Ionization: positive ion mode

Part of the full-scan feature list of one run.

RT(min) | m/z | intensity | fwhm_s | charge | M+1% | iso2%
14.11 | 138.981 | 1.4e1 | 3 | - | - | -
14.11 | 746.559 | 1.2e1 | 4 | - | - | -
14.11 | 101.014 | 1.0e1 | 3 | - | - | -
14.11 | 352.331 | 9.4e0 | 5 | - | - | -
14.11 | 377.321 | 7.1e0 | 5 | - | - | -
14.11 | 182.191 | 7.1e0 | 4 | - | - | -
14.12 | 101.074 | 2.1e1 | 5 | - | - | -
14.12 | 161.976 | 8.1e0 | 4 | - | - | -
14.13 | 223.995 | 2.7e1 | 8 | - | - | -
14.14 | 142.995 | 1.9e1 | 4 | - | - | -
14.14 | 101.507 | 1.1e1 | 4 | - | - | -
14.15 | 115.967 | 2.8e1 | 23 | - | - | -
14.15 | 505.269 | 1.2e1 | 5 | - | - | -
14.15 | 790.579 | 6.1e0 | 5 | - | - | -
14.16 | 144.988 | 1.6e1 | 7 | - | - | -
14.16 | 646.618 | 5.1e0 | 3 | - | - | -
14.16 | 242.881 | 4.1e0 | 5 | - | - | -
14.16 | 466.276 | 1.5e1 | 4 | - | - | -
14.16 | 101.969 | 8.1e0 | 5 | - | - | -
14.16 | 554.570 | 6.1e0 | 3 | - | - | -
14.19 | 448.257 | 1.7e1 | 8 | - | - | -
14.19 | 391.304 | 8.1e0 | 4 | - | - | -
14.20 | 102.127 | 1.2e1 | 6 | - | - | -
14.20 | 487.366 | 1.1e1 | 3 | - | - | -
14.20 | 101.012 | 1.0e1 | 17 | - | - | -
14.21 | 158.968 | 1.6e1 | 3 | - | - | -
14.21 | 124.963 | 5.1e0 | 11 | - | - | -
14.22 | 149.028 | 8.1e0 | 5 | - | - | -
14.22 | 112.966 | 6.7e0 | 7 | - | - | -
14.22 | 453.785 | 5.1e0 | 6 | - | - | -
14.22 | 284.917 | 1.8e1 | 6 | - | - | -
14.22 | 526.427 | 1.1e1 | 5 | - | - | -
14.22 | 167.996 | 5.1e0 | 3 | - | - | -
14.23 | 539.201 | 1.8e1 | 4 | - | - | -
14.23 | 117.963 | 1.5e1 | 8 | - | - | -
14.23 | 114.018 | 1.3e1 | 5 | - | - | -
14.23 | 110.521 | 5.9e0 | 3 | - | - | -
14.23 | 575.551 | 3.0e0 | 4 | - | - | -
14.24 | 284.922 | 2.2e1 | 8 | - | - | -
14.24 | 100.013 | 2.1e1 | 13 | - | - | -
14.24 | 505.272 | 1.8e1 | 5 | - | - | -
14.24 | 137.968 | 1.3e1 | 3 | - | - | -
14.25 | 270.097 | 1.6e1 | 5 | - | - | -
14.25 | 160.984 | 1.0e1 | 14 | - | - | -
14.25 | 102.131 | 1.0e1 | 4 | - | - | -
14.25 | 538.530 | 7.1e0 | 5 | - | - | -
14.26 | 100.956 | 7.1e0 | 4 | - | - | -
14.27 | 101.006 | 9.0e0 | 5 | - | - | -
14.27 | 111.981 | 7.7e0 | 5 | - | - | -
14.28 | 639.133 | 8.1e0 | 3 | - | - | -
14.29 | 145.958 | 2.6e1 | 9 | - | - | -
14.30 | 182.967 | 3.5e1 | 6 | - | - | -
14.31 | 241.894 | 2.6e1 | 4 | - | - | -
14.31 | 658.497 | 8.1e0 | 5 | - | - | -
14.32 | 223.991 | 3.0e1 | 12 | - | - | -
14.32 | 138.976 | 1.4e1 | 4 | - | - | -
14.33 | 101.510 | 1.8e1 | 2 | - | - | -
14.33 | 224.985 | 1.1e1 | 4 | - | - | -
14.33 | 606.624 | 8.1e0 | 6 | - | - | -
14.33 | 422.388 | 9.4e0 | 4 | - | - | -
14.33 | 125.970 | 8.4e0 | 15 | - | - | -
14.33 | 185.995 | 7.1e0 | 5 | - | - | -
14.34 | 644.600 | 5.1e0 | 5 | - | - | -
14.34 | 702.526 | 5.1e0 | 4 | - | - | -
14.34 | 124.974 | 4.1e0 | 6 | - | - | -
14.35 | 165.990 | 1.6e1 | 5 | - | - | -
14.35 | 391.810 | 6.1e0 | 4 | - | - | -
14.36 | 169.981 | 4.1e0 | 7 | - | - | -
14.37 | 285.920 | 9.1e0 | 4 | - | - | -
14.38 | 468.478 | 1.0e1 | 5 | - | - | -
14.38 | 496.397 | 7.1e0 | 2 | - | - | -
14.39 | 284.920 | 2.7e1 | 5 | - | - | -
14.39 | 185.984 | 9.1e0 | 2 | - | - | -
14.40 | 141.956 | 2.0e1 | 8 | - | - | -
14.40 | 149.027 | 8.1e0 | 3 | - | - | -
14.41 | 145.954 | 2.2e1 | 3 | - | - | -
14.41 | 101.511 | 1.4e1 | 5 | - | - | -
14.41 | 137.971 | 1.1e1 | 7 | - | - | -
14.42 | 566.582 | 7.1e0 | 4 | - | - | -
14.43 | 448.253 | 2.1e1 | 6 | 1 | 44 | -
14.43 | 258.909 | 8.1e0 | 5 | - | - | -
14.43 | 128.953 | 6.1e0 | 5 | - | - | -
14.44 | 179.000 | 1.3e1 | 6 | - | - | -
14.44 | 314.287 | 1.0e1 | 5 | - | - | -
14.44 | 580.569 | 8.1e0 | 4 | - | - | -
14.44 | 117.965 | 1.4e1 | 6 | - | - | -
14.44 | 564.545 | 6.1e0 | 6 | - | - | -
14.44 | 109.519 | 5.1e0 | 4 | - | - | -
14.45 | 663.461 | 4.6e0 | 4 | - | - | -
14.46 | 578.558 | 8.2e0 | 7 | - | - | -
14.46 | 478.437 | 7.1e0 | 4 | - | - | -
14.46 | 574.545 | 6.1e0 | 3 | - | - | -
14.46 | 630.642 | 4.1e0 | 5 | - | - | -
14.46 | 295.890 | 3.0e0 | 4 | - | - | -
14.47 | 245.884 | 2.7e1 | 6 | - | - | -
14.47 | 311.258 | 1.8e1 | 7 | - | - | -
14.47 | 504.443 | 9.1e0 | 4 | - | - | -
14.47 | 182.192 | 9.1e0 | 5 | - | - | -
14.47 | 592.591 | 5.7e0 | 7 | - | - | -
14.47 | 562.533 | 5.1e0 | 6 | - | - | -
